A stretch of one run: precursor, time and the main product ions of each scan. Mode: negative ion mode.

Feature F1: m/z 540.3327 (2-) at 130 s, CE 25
strong (>30%): 255.2339 480.3094
medium (5-30%): 81.6935 84.5904 141.6999 215.3678 278.9152 290.6091 375.3315 468.6889 480.3680 490.3274 544.6505 552.5125 608.4852 697.4485

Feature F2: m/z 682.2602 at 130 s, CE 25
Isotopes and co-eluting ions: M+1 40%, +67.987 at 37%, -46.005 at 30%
strong (>30%): 112.9850 214.8423 281.2496 478.2959 546.2804
medium (5-30%): 112.1332 174.9564 199.9166 204.9560 614.2739

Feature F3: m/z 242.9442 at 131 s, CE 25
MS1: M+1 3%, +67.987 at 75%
strong (>30%): 174.9559
medium (5-30%): 146.9608

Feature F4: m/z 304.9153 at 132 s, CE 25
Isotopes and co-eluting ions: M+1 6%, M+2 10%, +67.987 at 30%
strong (>30%): 174.9560
medium (5-30%): 146.9608
weak (<5%): 304.9151

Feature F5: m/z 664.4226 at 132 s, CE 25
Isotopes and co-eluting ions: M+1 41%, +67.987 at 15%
strong (>30%): 125.0966 201.1134 255.2341
medium (5-30%): 112.9852 255.2630 480.3138 605.3529 664.4252
weak (<5%): 133.8294 171.9668 175.7931 183.1227 345.2733 470.9413 574.8346

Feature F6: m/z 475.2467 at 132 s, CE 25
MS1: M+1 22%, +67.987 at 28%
strong (>30%): 407.2585
medium (5-30%): 110.9850 167.0117 174.9562 214.9088 338.8833
weak (<5%): 104.1237 241.8429 270.8870 276.9198 301.9027 321.3716 418.7206

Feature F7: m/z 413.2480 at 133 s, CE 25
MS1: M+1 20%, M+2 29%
strong (>30%): 174.9568 215.0203 223.9970 256.8715 261.3089 276.9180 294.0643 351.2040

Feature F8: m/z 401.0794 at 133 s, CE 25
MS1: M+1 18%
strong (>30%): 112.9851 214.1788 313.0996 331.1105 357.0895
medium (5-30%): 125.9482 174.9556 180.9737 248.9073 251.7608 264.9379

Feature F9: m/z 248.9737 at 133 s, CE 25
strong (>30%): 112.9849 248.9740
medium (5-30%): 180.9120 180.9235
weak (<5%): 180.9732

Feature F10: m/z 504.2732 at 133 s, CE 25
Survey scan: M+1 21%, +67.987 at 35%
strong (>30%): 436.2850
medium (5-30%): 196.0384 307.2652
weak (<5%): 140.0114 239.2382 375.2321

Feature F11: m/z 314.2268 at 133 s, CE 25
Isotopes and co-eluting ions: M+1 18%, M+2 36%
strong (>30%): 154.1635 167.0712 178.9495 195.8411

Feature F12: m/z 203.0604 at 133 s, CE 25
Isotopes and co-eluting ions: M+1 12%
strong (>30%): 161.0129
medium (5-30%): 114.9380 118.9659 156.9986 203.0605
weak (<5%): 156.9549 158.9972 175.0653 184.9497 201.0442

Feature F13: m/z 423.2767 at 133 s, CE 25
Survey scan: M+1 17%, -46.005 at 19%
strong (>30%): 218.9831
medium (5-30%): 95.0329 108.0184 174.9567 217.9997 218.9498 308.8930 326.9051

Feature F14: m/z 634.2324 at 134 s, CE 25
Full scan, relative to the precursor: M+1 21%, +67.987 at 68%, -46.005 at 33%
strong (>30%): 520.2385
medium (5-30%): 107.0645 112.9849 164.9264 174.9556 223.9646 294.8871 304.9175 414.4489 467.9747 505.1946 566.2460 588.2266
weak (<5%): 181.0628 183.8189 255.2333

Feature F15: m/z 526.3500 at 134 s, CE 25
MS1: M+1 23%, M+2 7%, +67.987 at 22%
strong (>30%): 466.3320
medium (5-30%): 174.9564 213.9544 480.2506
weak (<5%): 116.9855 139.0758 168.0420 195.8362 301.9044 317.3306 377.2505

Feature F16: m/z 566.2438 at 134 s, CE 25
strong (>30%): 164.9268 223.9646 281.2496 506.3280 520.2378
medium (5-30%): 174.9563 224.0693 278.9153 279.9911 294.8879 436.2852 566.2479
weak (<5%): 82.9473 454.0671 508.5915

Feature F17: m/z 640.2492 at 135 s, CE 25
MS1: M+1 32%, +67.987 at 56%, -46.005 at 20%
strong (>30%): 436.2852
medium (5-30%): 112.9852 375.2338 504.2670
weak (<5%): 174.9549 196.0382 211.0275

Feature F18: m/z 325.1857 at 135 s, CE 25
strong (>30%): 325.1848
medium (5-30%): 174.9556 189.0087
weak (<5%): 104.9530 108.9224 126.9044 144.9420 145.9409 146.9606 153.8356 155.1566 178.9490 188.9489 210.9518 214.2731

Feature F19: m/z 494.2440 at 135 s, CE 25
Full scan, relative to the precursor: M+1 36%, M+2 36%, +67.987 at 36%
strong (>30%): 269.2498 436.2850
medium (5-30%): 196.0387 224.0696 416.7904 436.3516 494.2435
weak (<5%): 78.9583 85.0966 103.9200 140.0119 235.1035 235.1351 289.9417 432.0800

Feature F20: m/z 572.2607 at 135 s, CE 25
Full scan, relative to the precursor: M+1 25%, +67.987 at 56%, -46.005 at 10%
strong (>30%): 436.2851
medium (5-30%): 196.0378 504.2621
weak (<5%): 112.9849 140.0110 174.9565 270.8018 307.2665 458.2732

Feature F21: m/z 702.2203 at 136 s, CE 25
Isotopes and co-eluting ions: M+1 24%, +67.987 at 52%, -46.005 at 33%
strong (>30%): 520.2386 588.2241
medium (5-30%): 92.0530 112.9850 174.9559 190.0037 223.9639 278.9159 325.9324 375.2315 566.2465 634.2224

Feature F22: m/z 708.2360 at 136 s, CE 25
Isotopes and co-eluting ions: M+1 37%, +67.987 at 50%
strong (>30%): 112.9846 436.2839 504.2684
medium (5-30%): 214.8561 265.9659

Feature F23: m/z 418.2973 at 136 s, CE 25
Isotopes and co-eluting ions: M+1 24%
strong (>30%): 180.0659 418.3006
medium (5-30%): 146.9613 174.9555 213.1429 333.0036

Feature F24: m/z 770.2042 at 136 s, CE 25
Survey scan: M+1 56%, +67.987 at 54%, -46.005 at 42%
strong (>30%): 112.9850 174.9557 520.2389 588.2259
medium (5-30%): 119.8552 154.1704 190.0025 215.8125 217.9442

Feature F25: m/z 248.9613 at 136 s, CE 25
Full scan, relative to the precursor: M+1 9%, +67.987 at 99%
strong (>30%): 112.9849
medium (5-30%): 180.9120 180.9235
weak (<5%): 180.9732 214.1082

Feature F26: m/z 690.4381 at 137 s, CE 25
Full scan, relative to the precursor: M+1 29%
strong (>30%): 112.9852 125.0967 201.1134 281.2478
medium (5-30%): 174.9558 214.7964 292.8296 304.9157 362.3018 380.7543 434.8120 690.4443

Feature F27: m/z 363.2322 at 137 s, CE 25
strong (>30%): 158.9781 164.9275 226.9666
medium (5-30%): 159.9801 174.9559 192.2439 200.8522 250.8973 294.8887 308.3206 316.2809 319.2766

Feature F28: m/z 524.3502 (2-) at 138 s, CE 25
strong (>30%): 174.9560 304.9155 320.8882
medium (5-30%): 140.7161 173.3452 216.0191 393.9575 464.3172 465.3199

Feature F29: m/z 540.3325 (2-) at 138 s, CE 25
strong (>30%): 215.7108 255.2351 278.9161 480.3093
medium (5-30%): 110.2281 116.3418 129.4141 268.8900 336.8743 396.5400 550.7685 584.9178 589.6272

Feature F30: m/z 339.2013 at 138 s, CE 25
strong (>30%): 339.2011
medium (5-30%): 158.9289 186.9292 270.8903 271.2299

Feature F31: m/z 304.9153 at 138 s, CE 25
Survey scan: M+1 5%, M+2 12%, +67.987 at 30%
strong (>30%): 174.9560
medium (5-30%): 146.9608
weak (<5%): 304.9145

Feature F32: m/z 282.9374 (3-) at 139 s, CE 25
strong (>30%): 146.9609
medium (5-30%): 88.7240 90.9949 112.8251 146.9830 152.9785 157.0769 164.7953 174.9554 214.6692 214.6898 214.9483 236.9305 301.9075 406.1878 415.7607 530.2287 556.3011 612.3406

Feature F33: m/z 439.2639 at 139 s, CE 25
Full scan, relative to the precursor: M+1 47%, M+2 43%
strong (>30%): 166.9254 170.0941 174.9561 196.8163 324.2378

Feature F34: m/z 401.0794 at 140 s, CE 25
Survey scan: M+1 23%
strong (>30%): 112.9850 331.1100 357.0881
medium (5-30%): 95.9271 144.1118 146.9612 174.9569 248.9056 264.8747 265.2530 313.1003 363.3304

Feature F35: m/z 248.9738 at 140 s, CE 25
strong (>30%): 112.9849 248.9740
medium (5-30%): 180.9120 180.9233
weak (<5%): 180.9735

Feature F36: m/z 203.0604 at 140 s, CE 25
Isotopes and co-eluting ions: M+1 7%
strong (>30%): 161.0130
medium (5-30%): 114.9383 118.9657 156.9990 203.0604
weak (<5%): 156.9556 158.9979 184.8766 184.9505

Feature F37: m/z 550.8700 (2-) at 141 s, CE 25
strong (>30%): 278.9154
medium (5-30%): 89.9001 155.8305 192.1149 213.6664 219.0955 264.1945 292.2156 346.9033 405.9849 414.8904 490.3355 491.3367 646.6096 912.5692 1036.7260

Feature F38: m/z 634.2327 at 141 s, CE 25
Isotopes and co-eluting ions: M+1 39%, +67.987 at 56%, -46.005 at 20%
strong (>30%): 171.1024 255.2333 520.2399
medium (5-30%): 112.9850 160.8999 174.9575 278.9144 294.8863 304.9164 566.2452

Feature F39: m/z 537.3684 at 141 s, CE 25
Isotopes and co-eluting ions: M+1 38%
strong (>30%): 477.3484
medium (5-30%): 112.9847 129.9760 218.2112 368.4126

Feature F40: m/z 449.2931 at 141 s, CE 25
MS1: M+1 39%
strong (>30%): 112.9441 136.1179 174.9564 325.0690

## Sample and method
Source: Homo sapiens
Mass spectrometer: ABI Sciex 6600 TripleTOF
Preparation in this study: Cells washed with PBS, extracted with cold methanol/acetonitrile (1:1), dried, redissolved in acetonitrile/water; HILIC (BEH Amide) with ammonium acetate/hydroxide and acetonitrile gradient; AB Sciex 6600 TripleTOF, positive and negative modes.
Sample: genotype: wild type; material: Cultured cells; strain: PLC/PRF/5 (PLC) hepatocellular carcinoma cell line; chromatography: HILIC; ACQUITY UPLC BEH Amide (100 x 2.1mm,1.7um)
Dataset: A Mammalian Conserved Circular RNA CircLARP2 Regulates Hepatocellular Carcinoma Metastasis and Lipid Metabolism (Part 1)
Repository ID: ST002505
